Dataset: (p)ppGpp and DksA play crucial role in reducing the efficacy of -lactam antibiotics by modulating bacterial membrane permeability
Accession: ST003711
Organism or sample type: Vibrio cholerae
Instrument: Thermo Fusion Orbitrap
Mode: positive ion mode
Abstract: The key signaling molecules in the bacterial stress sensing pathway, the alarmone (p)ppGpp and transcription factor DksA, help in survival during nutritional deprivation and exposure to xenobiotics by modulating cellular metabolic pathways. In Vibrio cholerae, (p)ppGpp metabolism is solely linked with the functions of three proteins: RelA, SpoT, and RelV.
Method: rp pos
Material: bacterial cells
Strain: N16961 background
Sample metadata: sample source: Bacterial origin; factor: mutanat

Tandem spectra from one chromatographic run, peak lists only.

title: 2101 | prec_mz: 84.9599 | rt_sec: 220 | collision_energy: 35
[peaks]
75.0223	96
62.2647	93
60.5119	100
END

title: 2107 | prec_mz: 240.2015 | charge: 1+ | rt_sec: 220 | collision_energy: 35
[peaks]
221.3405	92
166.0608	82
134.5037	80
130.9218	89
96.3603	82
70.8876	100
END

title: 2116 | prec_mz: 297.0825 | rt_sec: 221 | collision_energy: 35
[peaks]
283.0316	86
281.0522	76
267.0005	100
265.0207	18
225.0436	26
223.2367	13
208.1472	11
171.0576	12
147.0925	11
91.0577	36
73.0472	87
68.9119	10
54.0419	10
END

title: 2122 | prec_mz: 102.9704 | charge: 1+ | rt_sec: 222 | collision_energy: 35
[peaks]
84.9601	100
64.9433	40
56.9651	98
END

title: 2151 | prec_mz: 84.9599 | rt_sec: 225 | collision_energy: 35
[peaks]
73.7167	92
68.5375	100
64.5619	90
60.5704	87
60.1083	87
59.5379	82
57.9384	94
54.3870	89
52.1508	92
50.3624	85
END

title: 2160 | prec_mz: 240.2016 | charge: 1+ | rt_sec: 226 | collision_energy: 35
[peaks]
240.2033	87
222.0845	69
197.1784	67
177.9817	65
150.0018	71
149.9942	100
149.9769	64
127.0115	63
122.8900	68
95.9095	66
77.1048	66
76.0818	67
END

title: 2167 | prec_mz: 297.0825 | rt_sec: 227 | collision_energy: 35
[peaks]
283.0317	100
281.0518	54
267.0002	73
266.7611	10
265.0210	13
227.0228	12
225.0432	30
216.1301	10
91.0576	34
73.0472	65
END

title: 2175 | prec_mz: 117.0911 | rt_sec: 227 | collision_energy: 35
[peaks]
87.9837	30
84.9599	100
72.0447	39
70.0658	28
61.0287	35
56.9650	62
END

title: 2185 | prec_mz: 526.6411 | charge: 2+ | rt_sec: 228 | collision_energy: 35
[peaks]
649.2772	4
648.2759	11
464.2092	7
463.2052	34
405.0111	11
324.6405	4
320.1463	16
302.1361	4
301.1405	4
274.9728	6
257.1140	5
191.1033	27
176.9951	3
173.0928	10
144.0658	4
138.0556	15
128.0712	19
97.0289	100
END

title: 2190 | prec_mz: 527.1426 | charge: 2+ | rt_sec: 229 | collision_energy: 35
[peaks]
649.2775	6
648.2760	11
464.2080	9
463.2053	32
405.0116	11
320.1462	14
301.1405	3
292.9829	3
274.9728	5
257.1143	7
191.1033	22
173.0926	10
168.0660	3
144.0661	3
138.0556	10
128.0711	20
98.0323	8
97.0289	100
END

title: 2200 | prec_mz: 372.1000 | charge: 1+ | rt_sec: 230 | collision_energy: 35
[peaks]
356.0719	55
355.0721	7
303.0217	3
300.0633	7
286.0109	56
285.0108	33
284.0322	4
269.9796	20
268.9795	15
268.0000	6
266.9997	4
92.0609	8
92.0572	15
91.0578	88
74.0506	9
74.0468	19
73.0472	100
61.0108	5
END

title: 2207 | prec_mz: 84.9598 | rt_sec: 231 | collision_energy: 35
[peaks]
71.2562	65
67.0546	100
54.0041	59
END
